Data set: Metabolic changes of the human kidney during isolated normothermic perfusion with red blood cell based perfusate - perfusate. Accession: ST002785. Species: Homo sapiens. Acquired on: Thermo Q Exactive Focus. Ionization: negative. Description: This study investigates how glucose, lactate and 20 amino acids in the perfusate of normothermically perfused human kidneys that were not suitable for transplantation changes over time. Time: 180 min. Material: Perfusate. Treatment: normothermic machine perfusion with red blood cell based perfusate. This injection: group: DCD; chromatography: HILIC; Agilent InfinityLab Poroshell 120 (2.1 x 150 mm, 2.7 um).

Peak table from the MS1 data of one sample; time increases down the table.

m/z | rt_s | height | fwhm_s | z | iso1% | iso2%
78.956 | 718 | 1.9e5 | 5 | - | - | -
378.912 | 718 | 1.0e5 | 5 | - | - | -
294.890 | 718 | 7.2e4 | 6 | - | - | -
394.882 | 718 | 6.3e4 | 4 | - | - | -
96.977 | 718 | 3.6e4 | 3 | - | - | -
115.040 | 718 | 1.6e5 | 52 | - | - | -
311.352 | 718 | 6.1e4 | 9 | - | - | -
446.874 | 718 | 4.6e4 | 3 | - | - | -
276.880 | 719 | 1.1e5 | 12 | - | - | -
147.092 | 719 | 2.1e5 | 41 | - | - | -
350.749 | 719 | 1.3e5 | 5 | - | - | -
161.045 | 719 | 9.5e4 | 4 | - | - | -
484.025 | 719 | 3.8e4 | 2 | - | - | -
156.012 | 719 | 5.4e4 | 10 | - | - | -
256.871 | 720 | 8.9e4 | 5 | - | - | -
351.092 | 720 | 1.5e5 | 6 | - | - | -
162.894 | 720 | 1.5e5 | 9 | - | - | -
348.104 | 720 | 1.2e5 | 26 | - | - | -
171.103 | 720 | 1.2e5 | 7 | - | - | -
171.139 | 720 | 9.6e4 | 4 | - | - | -
373.906 | 720 | 4.7e4 | 7 | - | - | -
252.944 | 721 | 8.0e4 | 7 | - | - | -
315.254 | 721 | 4.0e4 | 2 | - | - | -
156.895 | 721 | 1.4e5 | 9 | - | - | -
129.092 | 721 | 6.6e4 | 5 | - | - | -
158.046 | 721 | 4.6e4 | 4 | - | - | -
393.857 | 721 | 1.1e5 | 12 | - | - | -
75.009 | 721 | 3.1e4 | 7 | - | - | -
84.009 | 722 | 8.7e4 | 14 | - | - | -
394.858 | 722 | 5.4e4 | 3 | - | - | -
436.884 | 722 | 4.2e4 | 5 | - | - | -
194.410 | 722 | 9.2e4 | 19 | - | - | -
985.763 | 722 | 6.5e4 | 2 | - | - | -
446.027 | 722 | 8.0e4 | 3 | - | - | -
142.996 | 722 | 6.0e4 | 3 | - | - | -
926.327 | 722 | 5.1e4 | 5 | - | - | -
136.991 | 722 | 4.8e4 | 18 | - | - | -
99.006 | 723 | 1.1e5 | 8 | - | - | -
157.087 | 723 | 9.3e4 | 8 | - | - | -
349.099 | 723 | 6.9e4 | 11 | - | - | -
897.783 | 723 | 5.9e4 | 7 | - | - | -
88.012 | 723 | 3.1e4 | 5 | - | - | -
633.843 | 723 | 1.2e5 | 6 | - | - | -
149.072 | 723 | 7.0e4 | 2 | - | - | -
236.971 | 723 | 5.8e4 | 4 | - | - | -
174.890 | 723 | 2.0e5 | 5 | - | - | -
306.875 | 723 | 1.7e5 | 15 | - | - | -
809.803 | 724 | 8.7e4 | 2 | - | - | -
187.107 | 724 | 6.6e4 | 5 | - | - | -
128.951 | 724 | 5.3e4 | 13 | - | - | -
484.026 | 724 | 4.6e4 | 7 | - | - | -
307.876 | 724 | 1.6e5 | 13 | - | - | -
306.376 | 724 | 1.3e5 | 11 | - | - | -
721.824 | 724 | 9.6e4 | 9 | - | - | -
153.992 | 724 | 4.2e4 | 2 | - | - | -
250.145 | 724 | 5.6e4 | 10 | - | - | -
612.758 | 724 | 4.3e4 | 7 | - | - | -
143.021 | 724 | 3.0e4 | 3 | - | - | -
253.032 | 724 | 4.4e4 | 9 | - | - | -
414.980 | 725 | 1.9e5 | 12 | - | - | -
125.900 | 725 | 5.4e4 | 9 | - | - | -
140.986 | 725 | 5.0e4 | 17 | - | - | -
143.071 | 726 | 8.9e4 | 10 | - | - | -
740.802 | 726 | 2.0e5 | 12 | - | - | -
828.782 | 726 | 7.5e4 | 3 | - | - | -
175.011 | 726 | 7.5e4 | 3 | - | - | -
350.743 | 726 | 8.3e4 | 7 | - | - | -
176.654 | 726 | 6.5e4 | 6 | - | - | -
797.889 | 726 | 6.1e4 | 9 | - | - | -
254.371 | 726 | 5.0e4 | 16 | - | - | -
358.106 | 726 | 3.5e4 | 7 | - | - | -
79.957 | 726 | 3.1e4 | 6 | - | - | -
147.066 | 727 | 4.9e4 | 5 | - | - | -
350.750 | 727 | 7.8e4 | 2 | - | - | -
157.087 | 727 | 5.3e4 | 1 | - | - | -
228.004 | 727 | 4.5e4 | 2 | - | - | -
135.045 | 727 | 3.5e4 | 19 | - | - | -
916.761 | 727 | 8.6e4 | 6 | - | - | -
124.040 | 727 | 8.0e4 | 5 | - | - | -
187.107 | 727 | 7.0e4 | 3 | - | - | -
430.833 | 727 | 5.5e4 | 4 | - | - | -
160.893 | 727 | 4.0e4 | 2 | - | - | -
111.000 | 727 | 7.2e4 | 24 | - | - | -
176.183 | 727 | 6.4e4 | 7 | - | - | -
203.914 | 727 | 5.5e4 | 4 | - | - | -
394.873 | 727 | 3.2e4 | 4 | - | - | -
566.840 | 728 | 1.4e5 | 15 | - | - | -
205.160 | 728 | 6.0e4 | 18 | - | - | -
241.217 | 728 | 4.5e4 | 4 | - | - | -
287.397 | 728 | 5.4e4 | 3 | - | - | -
671.800 | 728 | 4.9e4 | 3 | - | - | -
174.908 | 728 | 1.1e5 | 7 | - | - | -
182.094 | 728 | 8.4e4 | 10 | - | - | -
481.988 | 728 | 6.1e4 | 15 | - | - | -
272.063 | 728 | 5.5e4 | 24 | - | - | -
264.961 | 728 | 3.3e4 | 1 | - | - | -
149.109 | 728 | 2.8e4 | 2 | - | - | -
241.012 | 729 | 1.1e5 | 11 | - | - | -
171.139 | 729 | 8.6e4 | 8 | - | - | -
199.170 | 729 | 7.3e4 | 13 | - | - | -
187.107 | 729 | 7.1e4 | 1 | - | - | -
741.801 | 729 | 3.1e4 | 3 | - | - | -
343.821 | 729 | 7.0e4 | 4 | - | - | -
240.020 | 729 | 6.9e4 | 9 | - | - | -
131.071 | 729 | 5.3e4 | 13 | - | - | -
327.839 | 729 | 4.8e4 | 8 | - | - | -
160.968 | 729 | 3.2e4 | 7 | - | - | -
652.822 | 729 | 7.7e4 | 7 | - | - | -
174.012 | 729 | 6.9e4 | 14 | - | - | -
154.966 | 729 | 4.7e4 | 15 | - | - | -
139.081 | 729 | 3.3e4 | 3 | - | - | -
157.087 | 730 | 6.7e4 | 3 | - | - | -
119.000 | 730 | 5.1e4 | 13 | - | - | -
351.101 | 730 | 5.0e4 | 3 | - | - | -
452.937 | 730 | 4.8e4 | 11 | - | - | -
157.035 | 730 | 3.2e4 | 11 | - | - | -
287.082 | 730 | 2.1e5 | 30 | - | - | -
174.891 | 730 | 8.6e4 | 2 | - | - | -
565.843 | 730 | 6.8e4 | 12 | - | - | -
258.918 | 730 | 6.8e4 | 10 | - | - | -
187.107 | 730 | 6.6e4 | 4 | - | - | -
446.027 | 730 | 4.5e4 | 10 | - | - | -
545.863 | 730 | 3.2e4 | 3 | - | - | -
621.930 | 730 | 5.5e4 | 9 | - | - | -
111.020 | 730 | 4.7e4 | 7 | - | - | -
954.714 | 730 | 3.6e4 | 2 | - | - | -
85.999 | 730 | 3.4e4 | 9 | - | - | -
167.985 | 730 | 3.2e4 | 3 | - | - | -
113.024 | 730 | 3.2e4 | 8 | - | - | -
675.961 | 731 | 6.3e4 | 13 | - | - | -
847.759 | 731 | 4.4e4 | 9 | - | - | -
83.033 | 731 | 3.9e4 | 14 | - | - | -
213.916 | 731 | 1.9e5 | 15 | - | - | -
185.155 | 731 | 4.5e4 | 3 | - | - | -
145.050 | 731 | 4.4e4 | 13 | - | - | -
288.083 | 731 | 4.2e4 | 9 | - | - | -
372.890 | 731 | 3.6e4 | 4 | - | - | -
157.087 | 731 | 7.1e4 | 6 | - | - | -
430.298 | 731 | 4.0e4 | 11 | - | - | -
366.983 | 731 | 3.2e4 | 4 | - | - | -
111.947 | 732 | 5.4e4 | 25 | - | - | -
139.000 | 732 | 4.6e4 | 4 | - | - | -
245.015 | 732 | 4.0e4 | 3 | - | - | -
119.976 | 732 | 3.1e4 | 5 | - | - | -
290.107 | 732 | 3.0e4 | 4 | - | - | -
256.966 | 732 | 4.8e4 | 4 | - | - | -
194.947 | 732 | 4.2e4 | 4 | - | - | -
816.712 | 732 | 3.6e4 | 7 | - | - | -
75.009 | 732 | 3.5e4 | 7 | - | - | -
123.902 | 732 | 1.1e5 | 29 | - | - | -
167.057 | 732 | 9.6e4 | 33 | - | - | -
778.757 | 732 | 8.7e4 | 7 | - | - | -
351.096 | 732 | 6.0e4 | 6 | - | - | -
173.743 | 732 | 5.6e4 | 2 | - | - | -
642.749 | 732 | 2.7e4 | 7 | - | - | -
274.932 | 733 | 1.9e5 | 17 | - | - | -
446.074 | 733 | 8.5e4 | 8 | - | - | -
344.320 | 733 | 7.5e4 | 8 | - | - | -
241.217 | 733 | 6.5e4 | 11 | - | - | -
194.946 | 733 | 5.2e4 | 13 | - | - | -
79.957 | 733 | 4.7e4 | 3 | - | - | -
671.799 | 733 | 4.4e4 | 4 | - | - | -
140.011 | 733 | 3.3e4 | 9 | - | - | -
168.050 | 733 | 7.6e4 | 4 | - | - | -
604.794 | 733 | 6.3e4 | 11 | - | - | -
290.934 | 733 | 4.0e4 | 12 | - | - | -
96.977 | 733 | 3.6e4 | 18 | - | - | -
486.853 | 733 | 3.4e4 | 2 | - | - | -
276.972 | 733 | 9.8e4 | 9 | - | - | -
176.183 | 733 | 5.0e4 | 2 | - | - | -
350.747 | 733 | 4.6e4 | 6 | - | - | -
445.794 | 733 | 2.8e4 | 3 | - | - | -
214.917 | 734 | 1.9e5 | 16 | - | - | -
384.056 | 734 | 1.9e5 | 16 | - | - | -
408.866 | 734 | 1.3e5 | 8 | - | - | -
287.397 | 734 | 9.2e4 | 4 | - | - | -
76.979 | 734 | 7.6e4 | 6 | - | - | -
123.989 | 734 | 5.1e4 | 14 | - | - | -
597.974 | 734 | 4.6e4 | 10 | - | - | -
274.938 | 734 | 4.5e4 | 11 | - | - | -
86.975 | 734 | 3.9e4 | 5 | - | - | -
342.316 | 734 | 7.7e4 | 8 | - | - | -
157.087 | 734 | 4.9e4 | 4 | - | - | -
196.895 | 734 | 4.8e4 | 5 | - | - | -
174.900 | 734 | 1.1e5 | 11 | - | - | -
159.992 | 734 | 8.9e4 | 17 | - | - | -
95.986 | 734 | 5.4e4 | 7 | - | - | -
678.707 | 734 | 3.1e4 | 8 | - | - | -
640.003 | 734 | 2.7e4 | 2 | - | - | -
192.957 | 735 | 2.2e5 | 15 | - | - | -
464.788 | 735 | 2.2e5 | 10 | - | - | -
309.900 | 735 | 5.2e4 | 8 | - | - | -
76.970 | 735 | 3.7e4 | 8 | - | - | -
265.148 | 735 | 2.7e4 | 5 | - | - | -
640.751 | 735 | 9.5e4 | 11 | - | - | -
196.926 | 735 | 6.4e4 | 3 | - | - | -
348.845 | 735 | 7.8e4 | 9 | - | - | -
139.994 | 735 | 6.9e4 | 9 | - | - | -
466.787 | 735 | 6.2e4 | 9 | - | - | -
182.094 | 735 | 6.1e4 | 5 | - | - | -
583.819 | 735 | 5.9e4 | 8 | - | - | -
186.077 | 735 | 5.6e4 | 2 | - | - | -
562.765 | 735 | 4.5e4 | 2 | - | - | -
476.858 | 735 | 3.3e4 | 3 | - | - | -
118.005 | 735 | 3.0e4 | 8 | - | - | -
828.782 | 735 | 2.9e4 | 1 | - | - | -
290.890 | 736 | 2.1e5 | 14 | - | - | -
250.868 | 736 | 1.3e5 | 10 | - | - | -
346.856 | 736 | 8.7e4 | 12 | - | - | -
296.873 | 736 | 6.2e4 | 9 | - | - | -
264.961 | 736 | 5.3e4 | 9 | - | - | -
248.889 | 736 | 4.0e4 | 4 | - | - | -
139.081 | 736 | 4.0e4 | 5 | - | - | -
555.154 | 736 | 3.5e4 | 4 | - | - | -
352.943 | 736 | 3.2e4 | 11 | - | - | -
212.957 | 736 | 1.2e5 | 10 | - | - | -
410.845 | 736 | 5.3e4 | 10 | - | - | -
187.107 | 736 | 8.4e4 | 11 | - | - | -
103.004 | 736 | 8.3e4 | 22 | - | - | -
76.979 | 736 | 6.7e4 | 2 | - | - | -
199.957 | 736 | 4.8e4 | 4 | - | - | -
465.069 | 736 | 2.8e4 | 6 | - | - | -
537.954 | 736 | 2.6e4 | 5 | - | - | -
174.907 | 737 | 9.1e4 | 13 | - | - | -
311.893 | 737 | 8.9e4 | 13 | - | - | -
445.079 | 737 | 8.0e4 | 15 | - | - | -
386.052 | 737 | 3.2e4 | 6 | - | - | -
169.086 | 737 | 3.0e4 | 3 | - | - | -
293.176 | 737 | 2.8e4 | 3 | - | - | -
160.949 | 737 | 1.4e5 | 11 | - | - | -
312.869 | 737 | 1.1e5 | 12 | - | - | -
175.006 | 737 | 9.6e4 | 11 | - | - | -
116.959 | 737 | 8.5e4 | 11 | - | - | -
173.282 | 737 | 5.5e4 | 3 | - | - | -
176.655 | 737 | 5.1e4 | 3 | - | - | -
171.006 | 737 | 5.0e4 | 7 | - | - | -
234.379 | 737 | 3.3e4 | 3 | - | - | -
252.892 | 737 | 2.8e4 | 2 | - | - | -
139.975 | 737 | 1.3e5 | 13 | - | - | -
467.047 | 737 | 1.1e5 | 11 | - | - | -
501.995 | 737 | 6.6e4 | 14 | - | - | -
125.900 | 737 | 6.5e4 | 5 | - | - | -
160.968 | 737 | 5.2e4 | 4 | - | - | -
272.879 | 737 | 4.7e4 | 13 | - | - | -
662.731 | 737 | 3.7e4 | 4 | - | - | -
212.995 | 737 | 3.7e4 | 5 | - | - | -
168.050 | 738 | 7.7e4 | 6 | - | - | -
156.894 | 738 | 7.6e4 | 8 | - | - | -
273.937 | 738 | 1.2e5 | 14 | - | - | -
386.035 | 738 | 5.9e4 | 7 | - | - | -
157.087 | 738 | 5.6e4 | 3 | - | - | -
501.001 | 738 | 5.6e4 | 14 | - | - | -
173.743 | 738 | 5.5e4 | 5 | - | - | -
144.974 | 738 | 4.4e4 | 3 | - | - | -
248.973 | 738 | 3.3e4 | 2 | - | - | -
350.741 | 738 | 3.2e4 | 6 | - | - | -
76.979 | 738 | 7.6e4 | 5 | - | - | -
111.020 | 739 | 4.8e4 | 10 | - | - | -
207.014 | 739 | 5.2e4 | 4 | - | - | -
158.127 | 739 | 3.2e4 | 3 | - | - | -
119.061 | 739 | 3.0e4 | 6 | - | - | -
278.929 | 740 | 1.3e5 | 2 | - | - | -
98.967 | 740 | 5.4e4 | 9 | - | - | -
450.813 | 740 | 4.6e4 | 6 | - | - | -
155.034 | 740 | 3.5e4 | 1 | - | - | -
79.957 | 740 | 3.2e4 | 2 | - | - | -
588.823 | 740 | 2.8e4 | 4 | - | - | -
141.061 | 740 | 1.8e5 | 2 | - | - | -
624.777 | 740 | 7.1e4 | 5 | - | - | -
209.030 | 740 | 4.8e4 | 3 | - | - | -
762.782 | 740 | 4.7e4 | 4 | - | - | -
125.900 | 740 | 4.5e4 | 2 | - | - | -
234.894 | 740 | 2.4e5 | 6 | - | - | -
289.076 | 740 | 1.7e5 | 2 | - | - | -
332.871 | 740 | 1.7e5 | 5 | - | - | -
330.882 | 740 | 1.3e5 | 5 | - | - | -
190.035 | 740 | 8.6e4 | 2 | - | - | -
236.919 | 740 | 6.5e4 | 6 | - | - | -
605.956 | 740 | 4.7e4 | 5 | - | - | -
646.759 | 740 | 4.6e4 | 5 | - | - | -
290.861 | 740 | 4.3e4 | 4 | - | - | -
185.155 | 740 | 4.2e4 | 5 | - | - | -
202.035 | 740 | 3.7e4 | 2 | - | - | -
229.001 | 740 | 3.5e4 | 3 | - | - | -
399.838 | 740 | 3.4e4 | 2 | - | - | -
784.765 | 740 | 3.1e4 | 2 | - | - | -
205.035 | 741 | 1.5e5 | 4 | - | - | -
149.009 | 741 | 9.3e4 | 4 | - | - | -
156.894 | 741 | 6.8e4 | 8 | - | - | -
180.952 | 741 | 6.5e4 | 7 | - | - | -
156.012 | 741 | 4.9e4 | 7 | - | - | -
79.957 | 741 | 3.1e4 | 2 | - | - | -
315.041 | 741 | 1.7e5 | 3 | - | - | -
608.804 | 741 | 1.4e5 | 4 | - | - | -
296.895 | 741 | 1.3e5 | 6 | - | - | -
205.071 | 741 | 5.1e4 | 2 | - | - | -
161.045 | 741 | 2.3e5 | 5 | - | - | -
133.014 | 741 | 2.2e5 | 8 | - | - | -
392.892 | 741 | 2.0e5 | 6 | - | - | -
163.024 | 741 | 1.7e5 | 3 | - | - | -
177.040 | 741 | 1.7e5 | 4 | - | - | -
240.973 | 741 | 1.3e5 | 8 | - | - | -
252.905 | 741 | 1.1e5 | 7 | - | - | -
247.990 | 741 | 8.7e4 | 2 | - | - | -
414.874 | 741 | 8.1e4 | 6 | - | - | -
466.059 | 741 | 7.4e4 | 7 | - | - | -
189.077 | 741 | 7.3e4 | 4 | - | - | -
434.839 | 741 | 6.1e4 | 5 | - | - | -
668.740 | 741 | 5.3e4 | 4 | - | - | -
334.850 | 741 | 4.1e4 | 5 | - | - | -
327.840 | 741 | 3.6e4 | 3 | - | - | -
358.107 | 741 | 3.4e4 | 2 | - | - | -
162.041 | 742 | 1.9e5 | 2 | - | - | -
157.050 | 742 | 1.3e5 | 11 | - | - | -
195.051 | 742 | 1.3e5 | 6 | - | - | -
336.971 | 742 | 1.2e5 | 6 | - | - | -
229.119 | 742 | 1.0e5 | 5 | - | - | -
280.900 | 742 | 9.7e4 | 7 | - | - | -
204.913 | 742 | 9.2e4 | 8 | - | - | -
530.817 | 742 | 9.0e4 | 4 | - | - | -
186.077 | 742 | 7.6e4 | 10 | - | - | -
158.046 | 742 | 6.6e4 | 7 | - | - | -
168.980 | 742 | 6.2e4 | 23 | - | - | -
521.980 | 742 | 5.8e4 | 5 | - | - | -
214.939 | 742 | 4.0e4 | 5 | - | - | -
264.933 | 742 | 3.1e4 | 2 | - | - | -
570.848 | 742 | 2.4e5 | 9 | - | - | -
274.887 | 742 | 2.4e5 | 6 | - | - | -
318.876 | 742 | 1.4e5 | 6 | - | - | -
76.979 | 742 | 7.2e4 | 3 | - | - | -
132.030 | 742 | 6.3e4 | 3 | - | - | -
116.035 | 742 | 3.3e4 | 6 | - | - | -
474.896 | 742 | 8.2e4 | 5 | - | - | -
376.963 | 742 | 5.1e4 | 6 | - | - | -
179.056 | 742 | 4.9e4 | 4 | - | - | -
274.960 | 742 | 4.4e4 | 5 | - | - | -
325.184 | 742 | 3.5e4 | 4 | - | - | -
295.919 | 743 | 1.4e5 | 8 | 1 | 29 | -
582.001 | 743 | 6.3e4 | 5 | - | - | -
132.868 | 743 | 8.7e4 | 26 | - | - | -
260.998 | 743 | 7.7e4 | 9 | - | - | -
280.984 | 743 | 6.5e4 | 5 | - | - | -
302.947 | 743 | 1.4e5 | 7 | - | - | -
141.052 | 743 | 8.9e4 | 4 | - | - | -
157.087 | 743 | 7.8e4 | 9 | - | - | -
435.844 | 743 | 7.6e4 | 5 | - | - | -
134.973 | 743 | 7.0e4 | 12 | - | - | -
496.877 | 743 | 5.4e4 | 5 | - | - | -
293.926 | 743 | 4.1e4 | 5 | - | - | -
346.938 | 743 | 4.1e4 | 5 | - | - | -
424.853 | 744 | 1.1e5 | 6 | - | - | -
630.785 | 744 | 1.1e5 | 5 | - | - | -
232.915 | 744 | 6.7e4 | 11 | - | - | -
314.889 | 744 | 6.0e4 | 2 | - | - | -
336.890 | 744 | 5.4e4 | 4 | - | - | -
256.906 | 744 | 4.0e4 | 2 | - | - | -
244.981 | 744 | 3.1e4 | 2 | - | - | -
322.995 | 744 | 8.6e4 | 11 | - | - | -
340.858 | 744 | 8.0e4 | 5 | - | - | -
603.983 | 744 | 5.5e4 | 4 | - | - | -
378.898 | 744 | 1.4e5 | 7 | - | - | -
652.767 | 744 | 1.3e5 | 7 | - | - | -
82.003 | 744 | 1.3e5 | 4 | - | - | -
422.862 | 744 | 6.3e4 | 5 | - | - | -
318.895 | 744 | 6.2e4 | 7 | - | - | -
354.892 | 744 | 6.0e4 | 12 | - | - | -
368.920 | 744 | 4.9e4 | 4 | - | - | -
548.062 | 744 | 4.8e4 | 5 | - | - | -
245.015 | 744 | 4.0e4 | 8 | - | - | -
118.969 | 744 | 3.4e4 | 4 | - | - | -
592.830 | 745 | 1.9e5 | 10 | - | - | -
274.916 | 745 | 1.7e5 | 12 | - | - | -
466.014 | 745 | 1.2e5 | 12 | - | - | -
134.865 | 745 | 6.1e4 | 4 | - | - | -
169.011 | 745 | 5.6e4 | 2 | - | - | -
286.916 | 745 | 1.1e5 | 6 | - | - | -
420.882 | 745 | 1.0e5 | 9 | - | - | -
119.001 | 745 | 5.2e4 | 12 | - | - | -
178.972 | 745 | 2.4e5 | 26 | - | - | -
540.925 | 745 | 1.2e5 | 9 | - | - | -
596.846 | 745 | 1.1e5 | 6 | - | - | -
536.825 | 745 | 7.5e4 | 8 | - | - | -
248.057 | 745 | 6.3e4 | 8 | - | - | -
224.096 | 745 | 5.4e4 | 12 | - | - | -
228.004 | 745 | 4.0e4 | 12 | - | - | -
614.812 | 746 | 2.3e5 | 14 | - | - | -
356.890 | 746 | 1.2e5 | 7 | - | - | -
159.077 | 746 | 9.1e4 | 5 | - | - | -
400.880 | 746 | 8.5e4 | 6 | - | - | -
175.007 | 746 | 7.2e4 | 8 | - | - | -
681.968 | 746 | 5.4e4 | 5 | - | - | -
426.961 | 746 | 2.0e5 | 8 | - | - | -
167.983 | 746 | 8.3e4 | 7 | - | - | -
618.827 | 746 | 5.9e4 | 6 | - | - | -
343.821 | 746 | 5.1e4 | 4 | - | - | -
298.906 | 746 | 4.6e4 | 6 | - | - | -
79.957 | 746 | 3.6e4 | 3 | - | - | -
427.857 | 746 | 1.6e5 | 10 | - | - | -
147.066 | 746 | 1.1e5 | 34 | - | - | -
395.888 | 746 | 1.0e5 | 8 | - | - | -
